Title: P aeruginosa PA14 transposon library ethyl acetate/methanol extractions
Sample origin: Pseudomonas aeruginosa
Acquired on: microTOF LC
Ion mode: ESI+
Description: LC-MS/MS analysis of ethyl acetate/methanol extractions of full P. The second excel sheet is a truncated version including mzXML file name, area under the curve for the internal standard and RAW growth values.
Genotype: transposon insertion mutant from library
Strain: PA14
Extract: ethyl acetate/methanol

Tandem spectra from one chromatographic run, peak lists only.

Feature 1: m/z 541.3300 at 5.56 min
m/z|rel_int
167.075|0.09
187.049|0.17
211.127|0.16
225.143|0.10
297.186|0.10
305.161|0.10
317.123|0.10
329.096|0.11
357.177|0.23
358.187|0.10
361.179|0.09
395.271|0.32
442.492|0.09
541.333|1.00

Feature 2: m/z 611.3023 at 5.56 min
m/z|rel_int
149.052|0.06
164.980|0.06
203.016|0.08
245.023|0.06
245.102|0.06
287.116|0.05
288.189|0.08
289.121|0.05
329.131|0.05
337.123|0.07
363.192|0.06
403.181|0.08
409.168|0.06
611.308|1.00

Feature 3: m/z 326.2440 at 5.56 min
m/z|rel_int
146.022|0.13
159.068|0.34
172.070|0.31
184.076|0.34
185.082|0.38
190.030|0.09
203.099|0.13
217.271|0.08
221.099|0.13
226.125|0.15
235.081|0.12
247.112|0.12
324.230|0.12
326.247|1.00

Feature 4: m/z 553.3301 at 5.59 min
m/z|rel_int
169.046|0.13
187.054|0.07
211.128|0.46
212.132|0.08
221.102|0.05
263.042|0.09
272.145|0.04
287.112|0.05
357.189|0.59
358.193|0.11
391.164|0.08
407.279|0.47
408.279|0.21
553.333|1.00

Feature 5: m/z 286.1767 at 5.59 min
m/z|rel_int
131.041|0.06
146.059|0.09
147.066|0.08
162.056|0.11
174.050|0.07
175.063|0.59
176.066|0.12
186.055|0.77
187.058|0.18
188.070|0.26
201.077|0.10
202.093|0.09
203.097|0.05
286.179|1.00

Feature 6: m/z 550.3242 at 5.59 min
m/z|rel_int
154.129|0.21
179.141|0.16
185.015|0.18
187.043|0.19
211.133|0.80
245.102|0.15
271.118|0.19
305.123|0.30
313.132|0.17
357.187|1.00
381.219|0.14
407.272|0.82
408.288|0.16
409.170|0.36

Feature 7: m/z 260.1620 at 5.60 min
m/z|rel_int
84.053|0.08
146.071|0.08
147.071|0.15
175.062|0.59
177.074|0.05
183.069|0.06
185.102|0.05
186.063|0.10
188.073|0.15
193.033|0.07
200.932|0.06
227.104|0.07
258.150|0.14
260.161|1.00

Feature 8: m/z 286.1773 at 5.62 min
m/z|rel_int
116.043|0.05
116.985|0.07
130.065|0.06
146.055|0.09
147.073|0.07
155.072|0.10
159.070|0.09
160.040|0.06
175.061|0.69
186.054|0.75
187.058|0.07
188.073|0.21
284.175|0.06
286.179|1.00

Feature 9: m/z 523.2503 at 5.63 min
m/z|rel_int
149.133|0.04
167.149|0.04
175.112|0.04
194.106|0.05
236.155|0.05
267.194|0.05
281.124|0.05
294.084|0.05
341.126|0.05
386.289|0.07
475.215|0.05
521.344|0.05
523.250|1.00

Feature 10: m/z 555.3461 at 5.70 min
m/z|rel_int
169.050|0.19
211.128|0.31
237.154|0.09
268.174|0.09
357.190|0.43
407.279|0.26
408.283|0.16
409.294|0.48
410.284|0.17
411.213|0.09
412.203|0.11
451.234|0.12
553.331|0.70
555.346|1.00

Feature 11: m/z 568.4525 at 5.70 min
m/z|rel_int
102.091|0.13
200.111|0.09
240.158|0.08
286.180|0.23
288.221|0.08
311.296|0.15
316.114|0.09
350.346|0.09
368.353|1.00
369.350|0.34
374.158|0.13
426.482|0.10
430.268|0.10
568.459|0.12

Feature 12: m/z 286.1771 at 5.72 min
m/z|rel_int
145.048|0.04
147.064|0.13
174.052|0.12
175.062|0.48
176.074|0.12
183.061|0.05
186.053|0.45
187.056|0.17
188.071|0.07
189.078|0.10
200.077|0.07
228.094|0.05
265.914|0.04
286.178|1.00

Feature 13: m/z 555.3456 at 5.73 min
m/z|rel_int
169.044|0.16
187.062|0.15
211.129|0.52
212.137|0.14
239.157|0.19
305.116|0.15
357.183|0.47
358.187|0.18
407.272|0.16
409.290|0.56
410.286|0.13
411.202|0.19
553.336|0.29
555.350|1.00

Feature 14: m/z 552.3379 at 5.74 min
m/z|rel_int
120.024|0.20
129.056|0.18
182.019|0.18
211.134|0.70
212.143|0.17
229.142|0.19
260.166|0.20
297.207|0.26
357.189|1.00
366.065|0.18
385.218|0.20
407.272|0.66
409.294|0.69
550.628|0.20

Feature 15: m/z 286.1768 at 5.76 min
m/z|rel_int
146.060|0.09
147.066|0.15
158.063|0.06
159.072|0.07
175.062|0.56
176.066|0.04
177.074|0.08
186.055|0.50
187.052|0.13
188.070|0.41
190.080|0.04
200.063|0.05
203.120|0.04
286.179|1.00

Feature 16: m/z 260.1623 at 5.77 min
m/z|rel_int
129.056|0.03
130.029|0.03
146.063|0.10
160.073|0.03
167.025|0.03
174.050|0.03
175.062|0.58
176.068|0.09
186.059|0.06
187.093|0.03
188.067|0.13
189.069|0.03
218.937|0.03
260.166|1.00

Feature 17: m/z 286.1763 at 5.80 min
m/z|rel_int
146.074|0.10
147.067|0.25
159.068|0.14
175.062|0.69
176.072|0.17
184.067|0.07
185.076|0.10
186.053|0.52
187.061|0.09
188.068|0.21
189.077|0.07
200.071|0.06
202.083|0.13
286.179|1.00

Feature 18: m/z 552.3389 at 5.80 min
m/z|rel_int
135.114|0.26
153.128|0.22
171.138|0.26
181.162|0.27
185.084|0.19
203.021|0.20
211.128|0.60
239.159|0.38
245.023|0.18
273.138|0.24
357.187|0.79
358.181|0.17
385.215|0.36
409.289|1.00

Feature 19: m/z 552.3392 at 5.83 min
m/z|rel_int
153.125|0.21
161.009|0.31
169.046|0.17
199.167|0.24
207.013|0.16
211.130|0.45
239.161|0.24
245.032|0.16
329.120|0.16
357.188|0.92
385.219|0.58
409.292|1.00
443.261|0.25
550.639|0.19

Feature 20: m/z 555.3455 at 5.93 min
m/z|rel_int
159.050|0.06
169.041|0.15
201.013|0.05
211.130|0.34
214.107|0.07
239.160|0.26
273.134|0.06
286.178|0.09
357.187|0.30
385.228|0.11
409.287|0.27
410.302|0.17
537.343|0.08
555.350|1.00

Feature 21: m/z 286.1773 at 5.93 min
m/z|rel_int
144.044|0.07
146.057|0.30
147.065|0.33
158.053|0.06
174.054|0.08
175.063|0.66
176.057|0.10
186.054|0.80
187.057|0.16
188.069|0.19
200.069|0.07
201.077|0.11
202.090|0.07
286.176|1.00

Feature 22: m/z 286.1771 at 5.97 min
m/z|rel_int
146.061|0.16
147.065|0.11
159.066|0.12
175.062|0.97
176.071|0.15
186.053|0.60
187.057|0.13
188.067|0.23
189.081|0.09
200.073|0.10
201.104|0.09
202.090|0.08
216.118|0.08
286.176|1.00

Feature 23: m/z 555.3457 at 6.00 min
m/z|rel_int
71.086|0.12
170.045|0.13
172.071|0.14
175.077|0.13
211.132|0.49
221.017|0.12
239.161|0.17
271.115|0.14
353.179|0.12
357.191|0.63
409.293|0.59
410.277|0.17
537.341|0.25
555.346|1.00

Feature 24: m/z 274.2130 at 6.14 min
m/z|rel_int
147.066|0.07
160.064|0.08
173.076|0.15
177.065|0.08
187.084|0.09
197.012|0.07
230.159|0.09
231.088|0.07
237.105|0.08
249.140|0.07
258.186|0.40
259.193|0.18
272.200|0.17
274.217|1.00

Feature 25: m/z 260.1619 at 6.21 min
m/z|rel_int
121.095|0.07
146.059|0.07
147.066|0.24
160.064|0.08
162.054|0.07
174.042|0.06
175.061|1.00
176.061|0.16
177.069|0.07
188.071|0.20
194.968|0.10
203.088|0.09
258.142|0.09
260.165|0.82

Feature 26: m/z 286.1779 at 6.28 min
m/z|rel_int
146.057|0.16
160.068|0.05
162.054|0.03
174.058|0.11
175.060|0.47
186.054|0.58
187.057|0.04
188.072|0.14
191.089|0.06
200.074|0.11
201.073|0.05
202.089|0.07
244.165|0.05
286.177|1.00

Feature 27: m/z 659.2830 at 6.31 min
m/z|rel_int
161.139|0.06
171.128|0.06
197.092|0.06
229.154|0.07
235.039|0.07
291.140|0.08
320.892|0.07
379.230|0.08
391.215|0.09
581.232|0.08
583.277|0.04
655.293|0.12
657.350|0.07
659.284|1.00

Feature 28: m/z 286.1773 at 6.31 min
m/z|rel_int
128.059|0.06
146.059|0.11
147.058|0.06
172.080|0.05
174.050|0.05
175.059|0.39
176.066|0.15
186.054|0.50
187.049|0.05
188.067|0.24
189.075|0.15
200.074|0.13
232.136|0.05
286.178|1.00

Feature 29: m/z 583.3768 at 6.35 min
m/z|rel_int
169.050|0.17
187.067|0.09
239.158|0.20
243.807|0.09
264.036|0.09
268.216|0.09
301.162|0.11
345.235|0.12
357.190|0.14
358.198|0.11
385.217|0.46
413.250|0.21
437.317|0.43
583.385|1.00

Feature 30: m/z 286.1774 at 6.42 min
m/z|rel_int
146.061|0.12
147.069|0.20
159.066|0.15
174.058|0.14
175.062|0.44
176.068|0.13
186.051|1.00
187.059|0.25
188.068|0.40
200.069|0.12
201.074|0.13
228.143|0.11
272.196|0.19
273.211|0.27

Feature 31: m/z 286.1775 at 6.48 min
m/z|rel_int
130.065|0.07
146.059|0.16
147.066|0.08
158.061|0.09
174.048|0.10
175.061|0.58
186.054|0.74
187.055|0.10
188.068|0.32
189.070|0.08
202.081|0.09
272.195|0.15
273.197|0.06
286.181|1.00

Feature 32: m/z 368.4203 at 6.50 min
m/z|rel_int
181.117|0.12
268.268|0.08
272.166|0.14
313.208|0.08
321.234|0.10
324.361|0.08
338.212|0.11
354.342|0.07
368.422|1.00

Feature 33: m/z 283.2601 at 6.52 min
m/z|rel_int
105.075|0.19
108.062|0.19
121.102|0.24
163.110|0.19
172.071|0.20
174.050|0.49
175.063|0.19
186.053|1.00
202.081|0.22
212.078|0.22
223.106|0.24
226.098|0.33
238.255|0.21
240.236|0.22

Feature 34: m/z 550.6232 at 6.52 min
m/z|rel_int
246.091|0.07
269.030|0.06
272.165|0.07
275.043|0.06
286.179|0.05
298.345|0.09
314.223|0.08
326.176|0.06
331.215|0.09
333.201|0.07
413.302|0.06
548.370|0.06
548.511|0.05
550.622|1.00

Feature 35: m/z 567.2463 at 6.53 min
m/z|rel_int
95.086|0.09
153.117|0.11
186.056|0.08
206.151|0.08
265.996|0.09
268.173|0.08
270.191|0.08
294.058|1.00
295.060|0.14
296.054|0.09
367.883|0.12
394.359|0.08
423.314|0.11
567.239|0.32

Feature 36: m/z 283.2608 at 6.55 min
m/z|rel_int
119.090|0.13
158.151|0.11
167.066|0.12
175.059|0.17
181.091|0.12
183.070|0.37
186.053|0.24
188.065|0.13
200.074|0.12
201.085|0.14
210.095|0.12
226.095|1.00
227.098|0.25
230.120|0.13

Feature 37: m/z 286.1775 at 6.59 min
m/z|rel_int
147.072|0.07
159.066|0.09
175.062|0.81
186.054|0.95
187.068|0.06
188.067|0.16
198.087|0.08
200.073|0.10
201.077|0.08
202.092|0.18
214.088|0.10
216.098|0.10
284.285|0.08
286.179|1.00

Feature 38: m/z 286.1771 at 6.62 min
m/z|rel_int
146.060|0.23
147.068|0.11
174.050|0.05
175.062|0.35
176.071|0.06
184.071|0.06
186.054|0.60
187.064|0.05
188.072|0.26
198.087|0.06
200.072|0.04
201.068|0.07
202.083|0.09
286.180|1.00

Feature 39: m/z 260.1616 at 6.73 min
m/z|rel_int
119.069|0.05
123.116|0.06
146.055|0.08
147.066|0.12
154.066|0.05
159.066|0.10
174.109|0.04
175.062|0.53
176.060|0.07
177.074|0.05
187.067|0.08
188.066|0.11
189.077|0.03
260.163|1.00

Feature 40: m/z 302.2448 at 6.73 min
m/z|rel_int
129.020|0.10
135.122|0.13
161.090|0.09
173.076|0.10
176.083|0.11
186.062|0.10
212.246|0.22
231.118|0.09
272.197|0.13
284.135|0.08
286.218|0.17
287.227|0.11
300.212|0.06
302.244|1.00

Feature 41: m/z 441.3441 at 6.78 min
m/z|rel_int
117.137|0.12
213.120|0.09
261.134|0.09
273.113|0.09
301.310|0.10
306.220|0.12
342.316|0.08
359.255|0.13
399.262|0.28
401.260|0.09
441.349|1.00

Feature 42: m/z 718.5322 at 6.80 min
m/z|rel_int
83.085|0.05
95.084|0.07
239.237|0.07
265.251|0.11
266.247|0.05
282.278|0.18
283.279|0.05
313.276|0.08
339.288|0.07
407.140|0.05
577.516|1.00
578.524|0.31
579.526|0.13
676.266|0.06

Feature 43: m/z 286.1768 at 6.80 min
m/z|rel_int
122.058|0.05
146.058|0.20
147.065|0.07
174.053|0.09
175.060|0.63
176.061|0.10
186.053|0.79
187.063|0.08
188.067|0.16
198.091|0.07
200.072|0.11
201.081|0.05
202.083|0.08
286.178|1.00

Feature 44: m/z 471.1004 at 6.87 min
m/z|rel_int
116.050|0.27
117.061|0.11
172.112|1.00
172.841|0.08
173.117|0.15
174.112|0.09
282.279|0.12
286.034|0.22
293.122|0.09
297.097|0.13
328.310|0.08
380.273|0.08
409.399|0.09
414.340|0.13

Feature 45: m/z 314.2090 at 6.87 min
m/z|rel_int
126.004|0.13
146.063|0.20
147.066|0.10
154.010|0.10
175.064|0.42
176.061|0.20
188.072|0.28
189.082|0.08
200.096|0.10
204.179|0.09
260.049|0.11
288.016|0.10
312.351|0.09
314.210|1.00

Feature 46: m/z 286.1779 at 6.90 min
m/z|rel_int
134.064|0.04
146.061|0.10
159.067|0.07
174.055|0.09
175.062|0.31
176.070|0.05
186.055|0.36
187.058|0.09
188.069|0.12
200.079|0.04
201.078|0.11
202.082|0.07
225.129|0.05
286.180|1.00

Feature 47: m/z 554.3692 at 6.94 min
m/z|rel_int
85.020|0.06
133.084|0.06
177.101|0.09
229.158|0.06
299.350|0.06
313.174|0.13
324.923|0.09
526.538|0.08
550.621|0.35
551.634|0.72
551.816|0.08
552.376|0.06
552.637|0.17
554.371|1.00

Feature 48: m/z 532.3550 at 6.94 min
m/z|rel_int
89.063|0.09
220.079|0.07
241.186|0.07
260.145|0.08
274.146|0.08
306.163|0.13
419.233|0.10
429.303|0.07
517.219|0.07
525.267|0.08
529.383|0.06
532.357|1.00

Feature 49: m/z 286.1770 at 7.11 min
m/z|rel_int
104.045|0.07
146.061|0.13
147.067|0.13
159.069|0.15
174.055|0.04
175.062|0.41
176.066|0.08
186.055|0.66
187.055|0.13
188.067|0.18
189.073|0.05
198.085|0.05
202.090|0.06
286.179|1.00

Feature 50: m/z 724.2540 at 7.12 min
m/z|rel_int
359.041|0.06
399.078|0.06
415.106|0.15
417.108|0.07
579.520|0.04
611.126|0.05
627.161|0.13
667.199|0.10
668.197|0.08
683.228|1.00
684.237|0.33
685.228|0.48
686.226|0.07
722.352|0.06

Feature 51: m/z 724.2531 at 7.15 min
m/z|rel_int
333.040|0.03
359.039|0.05
399.070|0.06
401.071|0.04
433.120|0.05
493.156|0.03
667.200|0.06
668.200|0.03
669.200|0.06
670.204|0.04
683.231|1.00
684.230|0.27
685.226|0.35
686.229|0.08

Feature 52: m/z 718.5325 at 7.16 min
m/z|rel_int
67.050|0.06
69.069|0.05
123.116|0.05
137.092|0.05
265.255|0.12
282.275|0.06
308.298|0.12
313.269|0.09
330.277|0.08
339.283|0.12
575.506|0.33
576.503|0.21
577.516|1.00
578.526|0.27

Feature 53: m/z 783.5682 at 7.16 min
m/z|rel_int
83.074|0.07
162.119|0.06
238.216|0.06
286.169|0.10
288.207|0.08
393.295|1.00
394.301|0.34
395.284|0.07
397.302|0.06
408.355|0.07
413.262|0.75
414.267|0.15
551.322|0.06
733.464|0.06

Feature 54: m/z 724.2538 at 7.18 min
m/z|rel_int
333.038|0.04
359.042|0.09
399.071|0.06
415.102|0.04
433.113|0.04
627.169|0.06
667.200|0.12
668.219|0.03
669.204|0.04
670.192|0.04
683.230|1.00
684.233|0.23
685.225|0.36
686.236|0.09

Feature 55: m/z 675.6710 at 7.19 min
m/z|rel_int
83.091|0.10
107.084|0.11
254.250|0.12
258.144|0.10
260.160|0.17
286.177|1.00
287.185|0.18
288.195|0.51
321.316|0.14
322.345|0.09
338.344|0.99
340.351|0.14
509.162|0.11
672.421|0.10

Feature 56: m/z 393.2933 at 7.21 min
m/z|rel_int
71.091|0.05
95.080|0.04
149.024|1.00
150.025|0.17
157.094|0.03
164.988|0.07
167.033|0.13
258.133|0.04
281.171|0.03
282.171|0.06

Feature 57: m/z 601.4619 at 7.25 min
m/z|rel_int
260.162|0.21
261.160|0.09
288.187|0.07
289.195|0.06
317.258|0.06
333.981|0.07
348.129|0.08
368.115|0.10
371.387|0.05
432.239|0.05
562.361|0.05
563.283|0.06
598.896|0.06
601.458|1.00

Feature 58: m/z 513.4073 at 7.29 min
m/z|rel_int
152.078|0.04
172.113|0.05
224.097|0.03
261.143|0.04
286.173|0.04
340.795|0.04
444.679|0.04
471.096|0.07
509.578|0.04
510.320|0.05
510.519|0.03
511.303|0.07
511.419|0.05
513.407|1.00

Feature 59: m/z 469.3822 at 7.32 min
m/z|rel_int
116.051|0.10
167.149|0.04
172.116|0.23
173.118|0.04
202.162|0.05
311.293|0.04
366.332|0.04
368.348|0.04
375.268|0.04
427.285|0.05
449.355|0.04
466.531|0.08
467.385|0.05
469.383|1.00

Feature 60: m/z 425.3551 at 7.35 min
m/z|rel_int
141.144|0.04
163.151|0.06
187.136|0.05
226.125|0.04
283.866|0.06
288.254|0.05
306.163|0.04
313.174|0.06
323.145|0.06
351.217|0.04
407.292|0.04
422.254|0.05
423.325|0.75
425.354|1.00

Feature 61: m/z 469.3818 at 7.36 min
m/z|rel_int
116.057|0.10
120.087|0.06
172.112|0.33
215.087|0.07
260.159|0.08
267.099|0.06
286.030|0.13
312.069|0.06
427.311|0.07
428.303|0.06
466.377|0.05
466.535|0.08
467.369|0.08
469.383|1.00

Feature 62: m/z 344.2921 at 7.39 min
m/z|rel_int
186.057|0.01
202.126|0.01
230.154|0.03
231.079|0.01
259.190|0.02
310.686|0.01
314.247|0.04
315.249|0.02
319.215|0.01
328.259|0.17
329.270|0.17
341.220|0.01
341.304|0.02
344.293|1.00

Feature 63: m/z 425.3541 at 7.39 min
m/z|rel_int
109.098|0.04
279.129|0.04
317.033|0.07
365.255|0.04
378.324|0.04
393.275|0.04
399.134|0.05
407.307|0.04
408.317|0.05
423.322|0.66
425.358|1.00

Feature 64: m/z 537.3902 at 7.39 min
m/z|rel_int
105.029|0.08
130.159|0.12
176.091|0.08
282.307|0.09
291.162|0.08
310.181|0.08
361.287|0.08
415.003|0.07
465.249|0.07
515.149|0.10
526.232|0.08
534.342|0.14
535.351|0.08
537.395|1.00

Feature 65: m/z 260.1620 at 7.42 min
m/z|rel_int
92.059|0.03
133.047|0.04
146.059|0.05
147.073|0.08
159.063|0.11
175.060|0.49
176.063|0.05
186.054|0.10
187.058|0.03
188.067|0.11
189.073|0.04
198.069|0.04
258.147|0.05
260.162|1.00

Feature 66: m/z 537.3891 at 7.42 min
m/z|rel_int
135.114|0.06
177.158|0.07
251.050|0.06
258.144|0.06
307.124|0.06
329.096|0.06
362.269|0.07
364.310|0.08
469.341|0.06
497.284|0.23
498.273|0.08
533.303|0.06
534.355|0.06
537.395|1.00

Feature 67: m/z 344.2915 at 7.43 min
m/z|rel_int
159.162|0.05
173.135|0.04
174.101|0.05
175.052|0.06
189.147|0.05
202.117|0.03
246.141|0.06
291.118|0.04
314.258|0.07
328.266|0.21
329.266|0.07
330.265|0.04
342.239|0.10
344.295|1.00

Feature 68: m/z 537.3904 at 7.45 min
m/z|rel_int
185.076|0.02
286.179|0.03
288.190|0.02
307.101|0.02
363.169|0.08
369.206|0.04
370.208|0.02
385.171|0.01
436.347|0.02
441.213|0.04
497.285|0.23
498.296|0.04
535.361|0.01
537.394|1.00

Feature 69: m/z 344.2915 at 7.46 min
m/z|rel_int
116.992|0.05
119.948|0.05
138.957|0.04
175.120|0.06
314.259|0.04
328.265|0.10
329.272|0.12
342.237|0.08
344.290|1.00

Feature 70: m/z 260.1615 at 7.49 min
m/z|rel_int
142.062|0.04
143.075|0.04
146.059|0.10
147.068|0.07
159.070|0.04
162.050|0.05
164.899|0.05
175.063|0.56
176.070|0.04
186.054|0.06
188.071|0.13
198.249|0.04
258.159|0.04
260.163|1.00

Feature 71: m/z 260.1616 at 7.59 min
m/z|rel_int
130.064|0.08
133.054|0.07
146.055|0.17
147.066|0.07
155.063|0.08
159.073|0.12
175.058|0.45
176.065|0.05
184.070|0.07
186.053|0.11
188.070|0.05
248.129|0.06
258.143|0.18
260.164|1.00

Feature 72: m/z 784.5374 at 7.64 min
m/z|rel_int
119.090|0.03
121.074|0.03
122.097|1.00
123.092|0.20
124.085|0.10
219.163|0.03
366.053|0.03
383.125|0.04
440.198|0.03
495.258|0.03
496.258|0.04
551.334|0.03
607.387|0.05
617.541|0.04

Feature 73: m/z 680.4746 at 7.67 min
m/z|rel_int
383.157|0.08
439.198|0.43
440.198|0.12
495.263|1.00
496.267|0.24
497.280|0.07
551.326|0.73
552.334|0.23
607.391|0.84
608.393|0.24
609.401|0.09
663.455|0.43
664.449|0.12
677.398|0.08

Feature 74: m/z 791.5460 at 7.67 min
m/z|rel_int
122.093|0.03
129.101|0.61
130.103|0.08
130.159|1.00
311.293|0.04
439.226|0.03
495.273|0.05
496.252|0.05
551.338|0.04
607.335|0.04
663.444|0.03
685.432|0.12
686.427|0.07
789.638|0.04

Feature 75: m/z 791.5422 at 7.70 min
m/z|rel_int
124.088|0.16
125.097|0.05
126.097|0.06
128.160|0.06
129.104|0.83
130.106|0.11
130.158|1.00
131.165|0.08
235.098|0.10
440.202|0.05
496.258|0.08
551.336|0.05
554.366|0.05
608.416|0.12

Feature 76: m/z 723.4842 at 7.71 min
m/z|rel_int
383.137|0.05
439.203|0.07
440.199|0.04
458.059|0.02
495.264|0.13
496.268|0.06
551.325|0.11
552.324|0.04
590.954|0.02
607.387|0.07
663.446|0.05
685.435|1.00
686.433|0.13
687.455|0.02

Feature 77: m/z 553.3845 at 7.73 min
m/z|rel_int
168.933|0.04
264.190|0.06
298.345|0.12
311.304|0.04
313.179|1.00
314.183|0.11
315.170|0.08
504.212|0.05
550.627|0.44
551.352|0.04
551.629|0.43
553.384|0.08

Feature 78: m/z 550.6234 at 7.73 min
m/z|rel_int
122.093|0.06
137.129|0.05
297.347|0.02
298.341|0.11
299.346|0.08
313.181|0.46
314.185|0.07
385.211|0.04
507.380|0.03
509.377|0.03
547.858|0.06
550.626|1.00

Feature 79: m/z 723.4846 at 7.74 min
m/z|rel_int
363.179|0.02
383.141|0.02
439.202|0.03
440.198|0.02
495.264|0.14
496.271|0.03
551.330|0.07
552.337|0.04
607.397|0.04
608.394|0.02
663.448|0.03
685.436|1.00
686.435|0.20
703.435|0.02

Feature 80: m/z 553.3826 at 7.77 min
m/z|rel_int
122.093|0.03
260.166|0.03
263.197|0.07
298.353|0.16
303.027|0.03
313.178|0.56
314.183|0.07
315.183|0.07
549.639|0.03
550.625|1.00
551.334|0.13
551.632|0.50

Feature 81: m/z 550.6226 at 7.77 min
m/z|rel_int
286.212|0.06
298.343|0.16
313.184|0.43
314.168|0.04
315.185|0.04
443.337|0.06
511.409|0.05
547.319|0.05
550.625|1.00

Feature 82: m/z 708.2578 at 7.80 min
m/z|rel_int
299.011|0.08
333.055|0.15
383.082|0.10
417.120|0.08
495.258|0.08
551.337|0.08
651.200|0.17
652.219|0.08
667.237|1.00
668.245|0.29
669.235|0.64
670.235|0.14
685.234|0.08
687.219|0.08

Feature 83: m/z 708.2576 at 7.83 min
m/z|rel_int
319.035|0.10
383.088|0.12
435.119|0.11
495.260|0.13
551.323|0.10
595.137|0.09
651.201|0.30
652.215|0.11
663.448|0.15
667.235|1.00
668.248|0.62
669.238|0.60
670.237|0.08
685.269|0.09

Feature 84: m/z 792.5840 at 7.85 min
m/z|rel_int
102.124|0.07
124.088|0.06
128.096|0.05
129.103|0.45
130.106|0.06
130.158|1.00
131.156|0.18
132.101|0.08
198.986|0.06
220.175|0.06
289.198|0.06
551.320|0.05
607.380|0.05
685.429|0.10

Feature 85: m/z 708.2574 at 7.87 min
m/z|rel_int
237.116|0.08
433.118|0.10
445.030|0.10
551.334|0.13
605.093|0.09
635.170|0.09
651.216|0.11
653.201|0.14
667.239|1.00
668.239|0.31
669.240|0.51
670.242|0.21
686.262|0.09
708.266|0.09

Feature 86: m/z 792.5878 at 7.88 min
m/z|rel_int
94.064|0.04
124.087|0.07
127.073|0.09
129.101|1.00
130.105|0.05
130.159|0.95
131.159|0.12
133.173|0.04
207.133|0.04
260.163|0.08
286.184|0.03
428.223|0.05
495.278|0.05
551.309|0.04

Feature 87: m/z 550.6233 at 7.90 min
m/z|rel_int
99.112|0.02
131.157|0.02
175.077|0.03
298.339|0.18
299.348|0.03
313.171|0.08
371.301|0.02
463.366|0.02
491.383|0.02
550.625|1.00

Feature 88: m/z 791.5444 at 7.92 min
m/z|rel_int
108.088|0.04
127.065|0.06
129.101|1.00
130.104|0.08
130.159|0.79
131.159|0.11
185.978|0.05
226.949|0.04
287.183|0.05
497.279|0.03
609.464|0.03
685.490|0.04
703.429|0.04

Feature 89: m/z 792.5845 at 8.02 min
m/z|rel_int
127.073|0.05
129.100|0.37
129.985|0.04
130.158|1.00
131.162|0.19
133.077|0.05
136.116|0.06
286.191|0.05
354.355|0.04
495.279|0.04
496.286|0.04
607.453|0.05
663.476|0.04
790.517|0.05

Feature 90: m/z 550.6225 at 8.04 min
m/z|rel_int
241.196|0.01
286.169|0.01
296.324|0.01
298.164|0.01
298.344|0.15
299.353|0.03
313.174|0.02
320.275|0.02
505.745|0.01
506.347|0.01
511.394|0.01
548.617|0.01
548.847|0.01
550.626|1.00

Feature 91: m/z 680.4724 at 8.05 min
m/z|rel_int
251.041|0.12
363.166|0.19
383.141|0.12
439.197|0.61
440.199|0.28
495.258|0.93
496.264|0.17
551.331|1.00
552.329|0.41
607.387|0.57
608.404|0.23
663.449|0.23
664.445|0.13
677.415|0.12
